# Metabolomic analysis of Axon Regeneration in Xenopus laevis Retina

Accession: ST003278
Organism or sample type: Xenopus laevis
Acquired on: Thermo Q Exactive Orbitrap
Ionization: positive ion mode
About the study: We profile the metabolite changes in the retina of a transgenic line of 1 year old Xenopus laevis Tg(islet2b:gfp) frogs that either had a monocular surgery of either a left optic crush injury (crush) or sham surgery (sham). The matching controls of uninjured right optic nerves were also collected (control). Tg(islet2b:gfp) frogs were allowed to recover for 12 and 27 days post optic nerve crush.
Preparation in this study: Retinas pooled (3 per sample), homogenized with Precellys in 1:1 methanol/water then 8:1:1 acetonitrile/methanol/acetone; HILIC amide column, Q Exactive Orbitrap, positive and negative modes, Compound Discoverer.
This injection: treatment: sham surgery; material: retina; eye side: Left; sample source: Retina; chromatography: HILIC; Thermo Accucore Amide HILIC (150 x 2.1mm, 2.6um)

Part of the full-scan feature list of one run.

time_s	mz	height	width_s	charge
156	196.2054	4.0e5	4	-
156	71.0820	4.0e5	4	-
156	465.2596	4.0e5	8	-
156	371.0907	3.9e5	4	-
156	388.3922	3.8e5	4	-
156	81.9882	3.7e5	5	-
156	773.4422	3.7e5	9	-
156	268.2107	3.7e5	4	-
156	182.1898	3.7e5	4	-
156	428.2569	3.6e5	4	1
156	585.2864	3.6e5	5	-
156	228.2313	3.6e5	4	-
156	336.2359	3.6e5	4	-
156	625.3894	3.6e5	4	-
156	370.3665	3.6e5	4	-
156	115.1228	3.6e5	4	-
156	158.1534	3.6e5	4	-
156	198.0970	3.6e5	4	-
156	527.2724	3.5e5	4	-
156	132.0029	3.5e5	4	-
156	481.2604	3.4e5	4	-
156	195.1221	3.4e5	4	-
156	272.2937	3.3e5	4	-
156	302.2833	3.3e5	5	-
156	101.1075	3.3e5	4	-
156	405.0516	3.3e5	4	-
156	330.1987	3.3e5	4	-
156	356.3147	3.2e5	7	-
156	608.3832	3.2e5	4	-
156	340.3560	3.2e5	6	-
156	239.1480	3.1e5	4	-
156	368.2877	3.1e5	5	-
156	313.1975	3.1e5	5	-
156	155.1537	3.1e5	4	-
156	786.4732	3.1e5	4	-
156	241.1689	3.0e5	7	-
156	599.3877	3.0e5	4	1
156	150.1273	3.0e5	6	-
156	659.3513	3.0e5	6	-
156	130.1588	3.0e5	4	-
156	177.0653	3.0e5	5	-
156	615.3244	2.9e5	4	-
156	328.3197	2.9e5	6	-
156	106.0651	2.9e5	4	-
156	482.4032	2.9e5	4	-
156	367.2941	2.8e5	5	-
156	372.2576	2.8e5	4	-
156	121.9742	2.8e5	6	-
156	127.1227	2.8e5	4	-
156	188.1639	2.8e5	6	-
156	251.1844	2.8e5	4	-
156	387.0855	2.7e5	4	-
156	334.2858	2.7e5	4	-
156	202.1794	2.7e5	6	-
156	129.1383	2.7e5	6	-
156	208.1173	2.7e5	4	-
156	114.1276	2.6e5	4	-
156	495.0887	2.6e5	4	-
156	240.1737	2.6e5	4	-
156	172.1690	2.6e5	6	-
156	479.0935	2.6e5	4	-
156	376.3559	2.5e5	4	-
156	434.2650	2.5e5	4	-
156	400.3041	2.5e5	4	-
156	526.4293	2.5e5	4	-
156	372.2419	2.5e5	4	-
156	421.3155	2.5e5	4	-
156	97.0762	2.5e5	4	-
156	525.2862	2.5e5	3	-
156	384.3456	2.3e5	7	-
156	155.1174	2.3e5	4	-
156	276.2676	2.3e5	4	-
156	569.3117	2.3e5	5	-
156	511.0832	2.3e5	4	-
156	91.0537	2.3e5	4	-
156	460.2673	2.2e5	4	-
156	669.4156	2.2e5	5	-
156	289.2918	2.2e5	5	-
156	449.3470	2.2e5	7	-
156	796.5382	2.1e5	4	-
156	122.0962	2.1e5	8	-
156	200.2366	2.1e5	4	-
156	652.4089	2.0e5	4	-
156	286.3093	2.0e5	4	-
156	362.3038	2.0e5	4	-
156	286.2729	2.0e5	6	-
156	327.1325	2.0e5	4	-
156	242.2468	2.0e5	6	-
156	310.2211	1.9e5	4	-
156	391.1919	1.9e5	7	-
156	296.1633	1.9e5	4	-
156	438.3772	1.9e5	6	-
156	416.3507	1.8e5	5	-
156	390.3349	1.8e5	5	-
156	424.3615	1.8e5	4	-
156	255.1846	1.7e5	4	-
156	193.1329	1.7e5	5	-
156	472.3614	1.7e5	4	-
156	556.4398	1.6e5	4	-
156	594.2950	1.6e5	4	-
